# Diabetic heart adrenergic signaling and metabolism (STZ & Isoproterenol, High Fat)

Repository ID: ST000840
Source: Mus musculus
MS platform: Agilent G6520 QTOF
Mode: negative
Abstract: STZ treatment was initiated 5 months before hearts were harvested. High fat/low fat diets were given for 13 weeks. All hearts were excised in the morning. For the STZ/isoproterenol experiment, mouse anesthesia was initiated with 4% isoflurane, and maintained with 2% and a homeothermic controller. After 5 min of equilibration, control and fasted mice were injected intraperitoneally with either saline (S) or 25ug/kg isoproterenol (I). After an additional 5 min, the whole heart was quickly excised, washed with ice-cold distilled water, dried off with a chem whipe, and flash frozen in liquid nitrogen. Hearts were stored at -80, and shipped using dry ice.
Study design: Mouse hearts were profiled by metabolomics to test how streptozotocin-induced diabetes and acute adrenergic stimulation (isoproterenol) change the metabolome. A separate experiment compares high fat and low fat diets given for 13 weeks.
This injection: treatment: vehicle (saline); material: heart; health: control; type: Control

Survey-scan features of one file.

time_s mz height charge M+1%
506 423.081 3.8e3 - -
506 1045.999 1.4e3 - -
506 806.504 8.3e2 - -
507 1025.056 9.2e2 - -
508 912.025 1.5e3 - -
509 341.073 1.3e3 - -
509 630.159 7.9e2 - -
510 1190.066 8.5e2 - -
511 204.057 1.1e3 - -
513 128.023 2.2e3 - -
513 959.946 1.5e3 - -
514 911.546 1.2e3 - -
520 627.044 2.6e3 - -
520 1073.578 1.9e3 - -
522 108.007 9.9e2 - -
523 503.029 2.8e3 - -
523 999.893 1.8e3 - -
523 1190.082 1.5e3 - -
523 172.091 1.0e3 - -
523 999.581 9.8e2 - -
524 1127.091 3.1e3 - -
524 1002.079 2.0e3 1 84
524 628.041 1.8e3 - -
524 1001.891 1.7e3 1 31
524 879.063 1.4e3 - -
524 228.152 1.3e3 - -
524 1064.587 1.1e3 - -
525 1063.088 3.0e3 1 45
525 1025.058 1.4e3 - -
525 158.073 8.6e2 - -
525 253.007 8.4e2 - -
526 252.010 1.4e3 - -
526 1137.581 1.2e3 1 41
526 755.051 8.0e2 - -
527 1136.084 4.0e3 1 59
527 1128.089 1.9e3 - -
527 1072.578 1.9e3 2 72
528 1197.590 4.4e3 - -
529 775.033 2.1e3 - -
529 937.577 9.0e2 - -
530 502.034 4.1e3 - -
530 1135.084 3.2e3 2 75
530 1149.074 1.5e3 1 71
530 1074.079 1.2e3 2 96
530 880.064 8.1e2 - -
531 1063.586 2.8e3 - -
531 1136.584 2.2e3 - -
531 1138.081 8.5e2 - -
532 1198.092 3.1e3 1 112
534 1083.581 1.2e3 - -
535 1146.576 9.4e2 - -
536 647.029 2.7e3 - -
537 1047.008 1.4e3 - -
538 397.006 1.2e3 - -
538 912.017 1.1e3 - -
538 1084.577 1.1e3 1 38
538 887.507 1.0e3 - -
538 191.049 7.9e2 - -
539 180.027 1.2e3 - -
539 1082.583 1.2e3 - -
539 1147.574 9.4e2 1 62
539 922.022 8.2e2 - -
540 648.025 4.1e3 1 22
540 398.001 1.8e3 - -
540 960.573 8.9e2 - -
541 1168.055 4.4e3 1 39
541 206.002 3.1e3 - -
542 1046.003 1.9e3 - -
542 274.987 8.6e2 - -
543 1190.035 3.5e3 1 33
543 797.014 1.3e3 - -
543 265.037 1.1e3 - -
545 173.109 2.5e3 - -
545 525.010 1.5e3 - -
545 330.956 9.2e2 - -
545 773.496 8.6e2 - -
546 176.031 3.5e3 - -
546 963.989 1.7e3 - -
546 796.017 1.5e3 - -
546 554.123 1.3e3 - -
546 830.974 1.1e3 - -
546 363.063 9.0e2 - -
547 558.970 1.8e3 - -
547 433.960 1.4e3 - -
547 145.981 1.4e3 - -
547 833.493 1.3e3 - -
547 793.529 8.9e2 - -
548 689.990 4.4e3 1 25
548 1087.002 4.4e3 1 28
548 1108.988 2.7e3 1 33
548 292.974 2.1e3 - -
548 806.482 1.6e3 1 50
548 816.547 9.7e2 - -
549 983.972 4.5e3 1 26
549 961.993 4.3e3 1 28
549 241.109 1.7e3 - -
549 457.977 1.4e3 - -
549 312.996 1.1e3 - -
549 1104.564 9.7e2 1 79
549 852.960 9.4e2 - -
549 546.988 8.5e2 - -
549 568.974 8.0e2 - -
550 163.992 4.3e3 - -
550 1005.956 3.2e3 1 26
550 461.023 3.1e3 - -
550 580.951 2.1e3 - -
550 1130.969 1.9e3 1 29
550 376.954 1.6e3 - -
550 308.021 1.0e3 - -
551 310.985 2.5e3 - -
551 1152.949 1.7e3 - -
551 1056.517 9.7e2 1 67
551 918.918 8.9e2 - -
552 622.935 4.2e3 1 15
552 832.494 2.1e3 - -
552 771.925 1.6e3 - -
552 880.017 1.5e3 - -
552 743.517 1.5e3 - -
552 727.945 1.2e3 - -
552 761.510 1.1e3 - -
552 158.074 9.2e2 - -
552 1027.003 8.3e2 - -
552 896.574 8.2e2 - -
553 733.024 3.4e3 1 28
553 769.928 2.5e3 - -
553 937.975 2.0e3 1 39
553 790.982 2.0e3 - -
553 916.925 1.4e3 - -
553 572.465 1.4e3 - -
553 901.069 1.1e3 - -
553 1063.919 1.1e3 - -
553 368.943 8.0e2 - -
554 643.988 3.4e3 - -
554 468.066 1.7e3 - -
554 170.074 1.3e3 - -
554 680.898 1.1e3 - -
554 848.939 1.0e3 - -
554 600.476 9.5e2 - -
554 682.885 9.3e2 - -
554 829.888 8.3e2 - -
554 615.057 7.9e2 - -
555 754.078 2.2e3 - -
555 598.477 1.8e3 - -
555 812.037 1.6e3 - -
555 533.899 1.5e3 - -
555 498.007 1.1e3 - -
555 181.002 9.3e2 - -
555 922.132 9.3e2 - -
555 850.936 8.7e2 - -
555 120.033 8.5e2 - -
556 321.073 3.0e3 - -
556 330.951 2.6e3 - -
556 386.908 1.5e3 - -
556 129.039 1.3e3 - -
556 814.034 1.0e3 - -
556 871.994 8.1e2 - -
557 665.043 3.8e3 1 24
557 775.137 1.9e3 - -
557 723.000 1.8e3 - -
557 556.952 1.8e3 - -
557 175.077 1.7e3 - -
557 701.946 1.4e3 - -
557 518.979 1.4e3 - -
557 535.897 1.3e3 - -
557 269.953 8.0e2 - -
558 489.121 1.2e3 - -
558 286.090 1.1e3 - -
558 1001.133 9.3e2 - -
558 599.479 9.0e2 - -
558 869.998 8.5e2 - -
559 554.954 2.0e3 - -
559 354.019 1.8e3 - -
559 688.093 1.6e3 - -
559 227.189 9.8e2 - -
559 379.028 9.6e2 - -
559 374.050 9.1e2 - -
559 614.908 8.2e2 - -
560 342.126 4.3e3 - -
560 520.049 2.8e3 - -
560 409.958 2.6e3 - -
560 833.087 1.5e3 - -
560 796.186 1.3e3 - -
560 504.124 1.1e3 - -
560 891.044 1.0e3 - -
560 912.540 1.0e3 - -
560 835.087 8.9e2 - -
560 819.549 8.9e2 - -
560 274.166 8.2e2 - -
560 951.000 7.9e2 - -
561 482.076 4.5e3 1 20
561 407.961 3.1e3 - -
561 482.144 2.8e3 - -
561 540.033 2.2e3 - -
561 519.066 1.3e3 - -
561 724.999 1.3e3 - -
561 467.915 1.3e3 - -
561 633.965 1.1e3 - -
561 400.084 1.1e3 - -
561 336.009 1.0e3 - -
561 510.173 9.7e2 - -
